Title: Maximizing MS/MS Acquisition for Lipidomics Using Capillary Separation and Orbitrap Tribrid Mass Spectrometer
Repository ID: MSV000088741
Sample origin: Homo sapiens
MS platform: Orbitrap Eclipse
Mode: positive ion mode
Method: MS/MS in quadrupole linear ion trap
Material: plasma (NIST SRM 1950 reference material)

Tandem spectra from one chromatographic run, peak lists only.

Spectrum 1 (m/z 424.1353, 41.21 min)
m/z 54.970 52; 56.910 123; 70.914 71; 88.995 76; 98.991 1000; 100.097 47; 121.091 45; 122.977 41; 141.832 46; 148.895 81; 201.996 66; 205.025 44; 228.267 51; 239.288 104; 246.999 70; 283.039 59; 289.072 43; 352.150 58; 353.861 473; 364.244 42; 373.078 43; 378.395 69; 381.677 167; 382.163 71; 389.332 50; 396.193 83; 406.387 148; 407.307 72

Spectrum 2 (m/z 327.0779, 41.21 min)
m/z 56.960 116; 62.033 45; 71.946 35; 73.007 101; 74.001 37; 81.048 70; 85.066 38; 88.029 56; 91.002 63; 95.094 30; 98.971 295; 102.084 38; 125.158 31; 143.069 36; 149.024 32; 153.158 31; 154.092 49; 199.964 39; 221.033 716; 224.940 292; 226.931 82; 234.000 48; 239.053 1000; 240.118 35; 244.080 35; 251.110 38; 251.846 47; 310.155 30

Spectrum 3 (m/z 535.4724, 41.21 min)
m/z 57.041 460; 68.991 579; 71.055 743; 78.977 110; 81.075 856; 83.114 521; 85.052 523; 95.112 1000; 97.021 575; 99.033 122; 109.110 898; 111.001 376; 121.056 498; 123.116 409; 125.147 101; 135.132 462; 137.044 205; 149.091 199; 153.082 107; 167.133 163; 197.200 126; 211.173 117; 219.129 268; 225.066 269; 237.230 308; 241.057 133; 265.151 104; 299.215 117

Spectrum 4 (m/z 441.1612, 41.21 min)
m/z 56.962 51; 71.035 43; 82.930 39; 97.013 33; 99.044 1000; 102.116 35; 109.123 36; 121.008 32; 123.157 45; 127.086 41; 134.921 31; 153.095 47; 159.019 143; 181.136 76; 199.199 47; 247.263 34; 265.187 35; 352.057 366; 354.866 56; 356.756 376; 370.984 71; 381.344 134; 381.763 41; 385.132 34; 398.975 32

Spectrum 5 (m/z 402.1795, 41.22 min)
m/z 73.015 163; 91.118 187; 99.076 249; 100.093 116; 150.982 135; 167.065 212; 168.089 90; 168.993 197; 202.121 83; 221.079 277; 222.205 142; 222.925 459; 223.230 288; 225.018 904; 226.056 191; 226.998 980; 229.094 197; 239.080 244; 240.078 254; 241.057 626; 281.041 88; 283.117 113; 295.921 103; 296.989 1000; 299.027 238; 300.184 87; 301.058 415; 315.127 231

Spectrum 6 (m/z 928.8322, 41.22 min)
m/z 81.067 15; 82.954 25; 100.086 118; 109.064 16; 122.950 20; 137.042 16; 151.187 15; 183.951 15; 206.007 23; 534.870 19; 535.514 15; 577.539 26; 577.944 26; 578.515 86; 599.531 45; 600.633 69; 603.411 20; 623.496 33; 624.543 30; 626.662 25; 630.534 20; 645.543 21; 646.487 41; 649.528 28; 672.462 31; 673.096 16; 834.534 25; 928.824 1000

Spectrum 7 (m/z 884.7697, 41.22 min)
m/z 81.056 119; 86.065 145; 95.011 262; 97.123 106; 104.967 127; 109.025 184; 121.123 121; 135.095 207; 137.090 116; 203.232 179; 237.273 110; 261.265 184; 299.333 113; 325.185 181; 339.197 112; 340.372 106; 510.976 136; 537.652 208; 563.479 519; 575.556 109; 577.483 236; 585.656 143; 587.525 296; 589.356 125; 599.595 262; 690.459 177; 717.919 119; 884.774 1000

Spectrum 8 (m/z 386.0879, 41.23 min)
m/z 72.955 75; 74.058 97; 91.087 89; 99.022 49; 149.043 125; 150.092 67; 167.006 89; 168.060 42; 218.991 62; 221.102 137; 222.039 221; 225.075 522; 226.076 519; 227.041 56; 228.044 100; 239.151 172; 240.067 230; 244.944 79; 262.966 76; 296.091 84; 299.209 57; 300.049 123; 357.719 1000

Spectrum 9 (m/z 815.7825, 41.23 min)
m/z 71.028 66; 147.030 37; 184.050 1000; 185.019 274; 186.114 71; 311.217 50; 313.118 81; 327.952 32; 328.685 31; 384.939 62; 520.327 33; 524.534 51; 525.317 105; 525.886 93; 553.295 54; 556.641 111; 557.555 217; 557.994 39; 558.441 160; 558.762 84; 565.524 36; 575.455 33; 584.958 47; 758.282 41

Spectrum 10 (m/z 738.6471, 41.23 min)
m/z 183.997 1000; 185.038 113

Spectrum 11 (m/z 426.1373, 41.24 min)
m/z 56.908 107; 68.958 90; 71.016 43; 88.032 52; 97.108 50; 101.063 208; 102.093 41; 122.910 41; 183.988 72; 228.975 1000; 229.934 69; 246.742 79; 261.151 40; 271.032 859; 285.342 41; 288.982 46; 306.265 41; 349.118 182; 355.136 270; 355.980 496; 356.308 63; 356.725 39; 357.169 37; 357.740 47; 383.939 84; 384.320 109; 391.160 36; 408.240 53

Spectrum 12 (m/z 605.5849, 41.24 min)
m/z 67.056 93; 70.976 106; 79.015 47; 81.009 270; 83.087 142; 85.113 141; 95.034 224; 97.041 122; 98.091 44; 102.023 52; 109.079 160; 110.979 97; 121.048 99; 123.157 102; 135.101 199; 149.030 69; 225.139 69; 247.288 72; 264.292 128; 265.158 157; 299.268 900; 346.323 1000; 387.720 53; 415.760 42; 444.824 45; 555.283 65; 563.876 52; 570.620 802

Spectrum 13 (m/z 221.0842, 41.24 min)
m/z 56.912 65; 73.025 167; 74.960 61; 89.087 31; 90.990 217; 93.087 135; 95.095 36; 121.065 37; 138.966 33; 148.979 1000; 163.047 48; 177.062 94; 181.064 32; 195.043 30; 208.926 35

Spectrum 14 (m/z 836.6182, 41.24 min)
m/z 81.112 32; 85.994 99; 95.092 54; 109.095 32; 183.976 1000; 185.060 153; 261.086 78; 537.378 61; 538.608 41; 565.568 50; 577.467 56; 578.607 36; 654.635 279; 778.707 230

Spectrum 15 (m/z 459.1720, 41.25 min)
m/z 73.004 179; 73.953 106; 90.979 172; 118.979 102; 148.961 459; 149.936 222; 159.138 1000; 166.953 682; 167.992 277; 221.016 489; 222.096 465; 225.009 852; 225.997 629; 227.048 132; 239.019 503; 240.044 532; 267.311 93; 282.141 151; 295.314 87; 296.112 340; 298.960 210; 299.293 166; 300.020 722; 313.301 107; 355.978 122; 370.197 187; 382.227 88; 383.312 758

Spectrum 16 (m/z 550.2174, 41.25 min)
m/z 149.055 31; 167.037 34; 221.157 65; 222.078 61; 222.976 53; 226.140 37; 227.118 34; 239.060 64; 240.046 69; 241.195 74; 242.171 33; 300.078 62; 357.056 145; 372.183 41; 383.913 37; 384.750 1000; 426.857 637; 468.856 373; 469.380 33; 510.995 130

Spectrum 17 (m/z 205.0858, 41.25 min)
m/z 74.048 168; 84.077 220; 86.991 135; 93.076 207; 98.056 319; 108.088 140; 109.033 148; 111.045 150; 114.985 287; 119.053 259; 119.922 237; 121.083 145; 122.108 168; 131.965 138; 132.924 311; 135.029 288; 147.898 232; 149.073 853; 149.891 1000; 160.022 605; 161.187 187; 162.978 212; 164.168 336; 165.110 369; 177.922 667; 188.057 495; 189.139 153; 191.033 287

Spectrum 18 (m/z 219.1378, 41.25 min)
m/z 55.008 130; 55.978 82; 58.955 39; 70.067 78; 82.972 115; 84.039 94; 88.002 37; 88.968 39; 100.132 1000; 101.036 70; 102.031 65; 110.981 240; 112.038 285; 114.022 46; 128.024 54; 130.171 64; 136.076 62; 145.105 40; 146.980 66; 148.056 45; 155.049 93; 156.053 552; 162.101 63; 172.033 37; 172.934 100; 174.062 226; 200.024 42; 203.185 38

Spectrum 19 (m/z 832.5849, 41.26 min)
m/z 86.077 204; 90.876 35; 147.000 187; 148.995 52; 166.988 42; 184.111 1000; 221.081 82; 225.044 45; 239.146 91; 281.134 81; 298.953 226; 341.214 40; 344.774 49; 354.752 34; 355.104 468; 359.084 60; 414.944 52; 428.748 36; 429.099 51; 460.966 31; 489.325 55; 502.928 41; 535.666 51; 561.604 45; 575.572 31; 627.545 53; 649.600 972; 773.522 344

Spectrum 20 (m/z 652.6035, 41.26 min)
m/z 95.054 54; 97.098 54; 109.135 60; 135.046 70; 147.125 110; 149.064 42; 161.091 88; 162.980 37; 174.989 35; 189.198 31; 203.186 49; 243.110 46; 259.195 34; 287.237 40; 356.710 38; 369.384 1000; 384.750 116; 426.675 195; 427.248 30; 468.929 246; 483.826 57; 484.137 36; 510.890 252; 514.924 48; 525.816 204; 552.967 470; 584.942 102; 634.535 67

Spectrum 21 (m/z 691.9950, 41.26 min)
m/z 69.076 54; 81.006 77; 95.107 102; 109.058 77; 135.141 134; 147.056 149; 149.083 79; 161.066 186; 175.142 128; 189.102 59; 243.248 76; 244.160 69; 259.260 66; 369.379 674; 369.866 66; 370.284 1000; 423.697 63; 439.860 64; 465.885 103; 480.866 51; 481.750 65; 507.902 75; 512.882 47; 522.924 123; 549.987 195; 554.874 48; 581.914 77; 631.902 79

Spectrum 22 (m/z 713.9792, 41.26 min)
m/z 354.654 387; 369.979 101; 382.694 664; 383.140 310; 397.776 336; 398.777 141; 399.108 105; 424.778 1000; 439.744 142; 440.056 164; 440.770 80; 465.675 106; 466.854 755; 467.245 149; 470.741 86; 481.842 407; 492.944 89; 508.843 992; 512.873 619; 513.801 86; 534.972 96; 540.874 491; 547.907 110; 562.026 128; 576.913 768; 590.058 270; 603.879 352; 604.324 160

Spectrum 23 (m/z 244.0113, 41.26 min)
m/z 54.937 1000; 55.962 35; 73.055 313; 102.994 52; 111.946 62; 114.089 40; 129.018 31; 129.997 82; 141.076 81; 144.010 34; 158.103 36; 159.919 109; 162.020 44; 173.947 41; 180.114 35; 183.976 39; 188.069 59; 201.981 36; 215.999 150; 233.994 38

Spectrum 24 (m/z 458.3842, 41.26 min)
m/z 74.061 146; 81.045 154; 85.115 181; 88.021 468; 88.999 79; 93.089 103; 109.149 87; 127.092 970; 129.037 179; 143.020 113; 152.976 336; 157.030 114; 181.046 697; 185.148 269; 199.220 358; 201.122 117; 202.188 110; 203.058 1000; 217.033 112; 308.354 729; 308.830 188; 311.161 102; 315.234 198; 339.283 162; 353.426 81; 359.320 80; 367.090 78; 402.189 140

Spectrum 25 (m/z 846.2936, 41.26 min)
m/z 81.048 122; 93.066 66; 95.047 144; 97.083 49; 107.130 40; 109.117 137; 121.140 71; 123.085 48; 135.122 53; 137.093 40; 163.100 106; 167.086 42; 221.182 64; 225.034 61; 239.164 191; 243.267 101; 261.327 118; 295.029 43; 298.962 56; 313.240 282; 369.098 45; 547.494 174; 549.490 348; 551.511 1000; 573.580 951; 575.583 229; 577.489 93; 601.520 73

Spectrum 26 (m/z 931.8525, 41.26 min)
m/z 85.039 147; 102.123 1000; 104.086 78; 141.080 64; 184.857 54; 199.235 52; 201.052 70; 257.079 69; 271.211 90; 286.923 108; 293.309 82; 311.332 72; 421.681 63; 525.599 54; 551.373 54; 575.896 50; 603.352 53; 619.556 52; 625.695 74; 632.548 50; 647.848 69; 649.637 116; 650.560 127; 651.526 119; 677.561 53; 777.699 66; 854.737 49; 885.881 49

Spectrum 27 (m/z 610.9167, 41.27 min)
m/z 72.959 170; 73.943 77; 91.033 188; 92.031 96; 220.960 191; 222.277 69; 238.973 256; 240.076 375; 284.959 168; 285.856 87; 286.244 59; 299.094 158; 300.107 97; 345.879 58; 355.061 889; 356.134 1000; 357.008 129; 372.988 60; 373.904 56; 384.849 177; 416.043 73; 441.730 94; 442.043 89; 468.815 269; 510.795 95; 511.106 150; 514.822 138; 592.812 76

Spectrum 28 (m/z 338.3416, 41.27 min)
m/z 54.931 198; 57.036 1000; 58.919 180; 68.959 182; 71.049 212; 82.115 194; 83.048 286; 83.933 189; 95.044 200; 100.026 484; 109.125 170; 111.068 304; 121.048 233; 135.057 172; 149.003 226; 155.189 163; 165.022 250; 209.211 309; 210.195 749; 213.040 532; 220.930 186; 227.164 356; 239.049 178; 249.136 275; 267.104 240; 276.800 281; 284.121 281; 305.321 176

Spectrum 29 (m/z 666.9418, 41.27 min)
m/z 287.193 114; 358.927 170; 368.297 114; 369.340 1000; 370.357 207; 371.220 297; 388.791 161; 402.750 151; 403.819 139; 414.125 176; 415.767 109; 416.487 132; 416.821 366; 431.675 214; 432.097 118; 445.917 194; 457.731 184; 458.936 236; 473.940 136; 488.104 164; 501.062 252; 514.844 109; 515.734 871; 516.234 205; 529.794 343; 542.858 747; 624.828 371; 625.159 183

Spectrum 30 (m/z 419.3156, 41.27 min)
m/z 56.892 484; 57.943 174; 85.021 277; 85.986 82; 87.031 108; 94.873 104; 110.868 100; 123.121 119; 133.037 134; 147.036 81; 149.076 933; 149.955 507; 151.035 257; 155.043 73; 168.882 71; 170.815 75; 171.156 1000; 172.142 844; 233.237 84; 273.161 69; 307.026 92; 308.926 136; 314.293 92; 339.041 74; 361.217 227; 375.013 76; 393.355 80; 403.132 310
